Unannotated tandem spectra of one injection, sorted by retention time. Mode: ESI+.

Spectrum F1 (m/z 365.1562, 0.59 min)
80.948	14
135.002	18
174.149	102
174.165	16
185.041	20
191.040	264
191.074	74
194.114	44
203.052	87
248.999	15
249.060	161
306.975	44
365.155	999

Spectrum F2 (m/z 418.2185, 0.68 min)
119.085	999
120.089	916
121.092	258

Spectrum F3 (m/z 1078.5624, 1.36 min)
119.085	999
133.065	142
263.127	60
397.200	41
531.273	346

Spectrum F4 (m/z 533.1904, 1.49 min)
105.070	42
119.085	84
133.101	49
147.116	40
161.096	720
175.111	235
231.174	603
382.182	999
533.193	53

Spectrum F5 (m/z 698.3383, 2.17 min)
57.070	135
86.097	52
99.026	599
146.981	54
147.116	122
175.015	41
184.073	42
197.003	49
273.034	97
329.095	290
352.999	141
409.062	115
485.096	110
515.364	129
541.156	457
597.218	464
653.282	999
698.334	841

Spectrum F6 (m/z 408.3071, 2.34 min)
81.019	768
89.060	42
94.027	283
108.042	46
133.085	45
150.089	103
164.104	117
178.119	143
192.135	69
195.122	142
206.151	119
207.007	56
207.031	185
220.166	62
221.174	472
236.162	191
248.160	45
250.177	999
266.172	355
362.300	71
406.293	56

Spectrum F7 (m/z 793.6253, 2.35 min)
81.019	455
94.027	176
136.074	47
150.088	46
164.104	121
178.120	116
192.135	40
206.151	64
209.089	54
220.167	130
221.174	376
222.182	53
236.162	386
250.177	999
266.172	376
362.301	253
406.291	72
408.307	397

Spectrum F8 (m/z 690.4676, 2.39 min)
86.097	160
125.000	113
184.073	999
690.467	137

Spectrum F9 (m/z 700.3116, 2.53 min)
86.097	114
184.073	294
206.905	45
206.928	134
517.382	110
659.285	999

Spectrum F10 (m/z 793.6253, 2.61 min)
81.019	550
94.027	226
136.073	101
150.089	131
164.103	102
178.120	145
192.135	53
206.151	117
220.166	123
221.175	450
222.182	105
236.162	537
248.162	44
250.177	999
266.172	301
294.167	87
362.302	237
408.307	200

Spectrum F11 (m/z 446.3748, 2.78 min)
119.085	79
164.083	297
165.091	734
205.122	41
428.363	999

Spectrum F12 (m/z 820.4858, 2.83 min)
219.173	346
255.135	42
384.152	999
458.806	47
602.318	154
820.486	654

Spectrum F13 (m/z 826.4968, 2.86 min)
152.007	63
203.143	107
215.222	52
219.174	799
261.145	384
304.152	59
370.169	54
372.153	88
390.161	999
593.553	69
608.332	122
745.752	56
786.131	56
826.499	978

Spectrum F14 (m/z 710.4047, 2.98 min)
119.086	999
133.064	525
206.885	225
237.164	147

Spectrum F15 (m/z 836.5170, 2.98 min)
90.951	64
152.006	310
203.142	90
208.844	220
208.864	65
219.174	948
231.174	348
232.263	64
271.166	409
272.000	55
302.922	65
400.184	422
503.939	63
618.349	130
697.041	65
836.513	999

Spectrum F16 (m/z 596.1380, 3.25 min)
67.055	74
82.891	45
159.078	49
168.798	53
185.109	55
226.951	84
286.987	68
299.025	441
304.998	104
317.037	118
320.996	120
333.030	397
333.068	61
348.945	79
539.077	532
555.110	999
557.092	120
573.123	728
596.139	505

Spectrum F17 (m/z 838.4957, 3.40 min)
184.073	62
203.142	140
217.016	111
217.158	75
219.174	919
282.146	323
282.178	43
300.156	46
325.151	73
380.156	176
398.167	184
584.306	40
602.315	137
620.328	65
644.290	40
838.495	999

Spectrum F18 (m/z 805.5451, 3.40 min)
57.070	183
219.174	999
278.114	49
334.176	521
352.188	222
414.268	52
552.342	153
570.349	139
770.503	195

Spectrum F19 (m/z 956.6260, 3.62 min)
147.116	64
215.142	56
223.051	298
271.205	74
279.113	98
433.151	78
453.121	132
509.184	185
565.246	74
621.309	999

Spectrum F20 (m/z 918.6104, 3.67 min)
147.116	79
207.008	95
223.051	104
298.310	999
433.152	117
509.182	68
621.308	919

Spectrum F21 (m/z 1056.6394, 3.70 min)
81.019	71
94.026	63
136.073	60
207.971	255
207.991	53
249.206	210
264.192	304
278.209	504
294.204	251
390.334	70
436.345	67
643.293	999
656.218	52
729.265	57

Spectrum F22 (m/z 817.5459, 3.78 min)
57.071	61
64.089	44
116.968	76
163.112	392
184.074	63
196.038	67
203.141	67
206.885	224
206.908	134
219.174	999
465.144	70
688.395	70
709.801	65

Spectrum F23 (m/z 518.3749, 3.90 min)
89.060	55
240.919	58
245.202	63
249.066	371
305.130	410
361.192	999
403.293	45
417.253	334
473.317	819

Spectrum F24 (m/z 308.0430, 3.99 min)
122.115	43
149.155	56
170.100	51
180.044	176
195.986	44
204.087	638
234.037	49
242.980	59
284.019	97
285.027	999
308.043	300

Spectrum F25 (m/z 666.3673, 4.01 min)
57.070	138
83.049	45
147.116	126
159.080	49
215.143	48
223.051	265
241.062	47
244.996	48
271.205	79
279.114	147
433.152	131
453.122	92
509.183	187
565.247	72
621.308	999
666.366	252

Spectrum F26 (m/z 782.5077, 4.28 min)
184.073	89
203.143	88
217.158	158
219.174	999
260.164	430
303.169	124
346.175	171
564.340	99
782.504	91

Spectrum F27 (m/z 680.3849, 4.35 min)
59.061	469
60.081	999
621.306	94
680.377	41

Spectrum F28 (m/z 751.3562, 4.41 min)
57.071	143
161.096	283
175.111	151
231.174	160
358.090	61
382.182	212
449.340	453
470.214	242
488.227	120
582.245	52
582.340	999
600.347	109

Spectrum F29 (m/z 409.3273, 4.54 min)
206.889	178
206.911	115
409.328	999

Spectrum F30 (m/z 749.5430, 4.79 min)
86.097	165
124.999	78
184.073	999
208.046	125

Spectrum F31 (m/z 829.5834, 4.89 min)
184.072	113
219.173	999
464.382	67
691.278	61
807.559	57

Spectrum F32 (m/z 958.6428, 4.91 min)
147.116	52
223.052	325
271.205	59
279.114	139
433.151	57
453.120	56
509.185	212
565.245	57
621.309	999

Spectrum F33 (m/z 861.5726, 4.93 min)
97.065	172
203.143	67
205.159	195
219.174	999
334.176	112
552.343	194

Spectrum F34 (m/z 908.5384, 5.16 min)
203.143	98
206.805	458
219.174	999
250.891	56
384.156	192
472.204	578
690.368	114
908.535	972

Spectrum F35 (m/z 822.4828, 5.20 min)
152.006	43
184.073	167
203.143	91
207.004	153
219.174	712
386.168	365
604.331	34
822.489	999

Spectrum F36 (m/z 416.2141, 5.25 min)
119.085	999
120.089	625
206.768	268

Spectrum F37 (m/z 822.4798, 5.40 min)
184.073	792
208.228	277
219.175	64
323.219	58
343.262	54
641.554	64
779.591	60
822.479	999

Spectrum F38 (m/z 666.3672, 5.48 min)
57.071	86
147.116	125
173.037	41
223.051	233
279.115	66
328.209	47
433.153	75
453.121	86
509.186	82
621.310	999
666.363	81

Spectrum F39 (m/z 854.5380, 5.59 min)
86.097	162
125.000	74
184.073	999
207.225	141

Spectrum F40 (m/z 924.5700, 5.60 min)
203.143	120
219.174	930
242.078	43
328.089	155
356.156	59
384.151	133
488.238	352
706.401	136
924.568	999

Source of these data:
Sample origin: Homo sapiens
Acquired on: Q-Exactive HF
Treatment: after mindfulness training
Time: after training
Title: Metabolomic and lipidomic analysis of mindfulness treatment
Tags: Metabolomics, lipidomics, LC-MS, mindfulness meditation
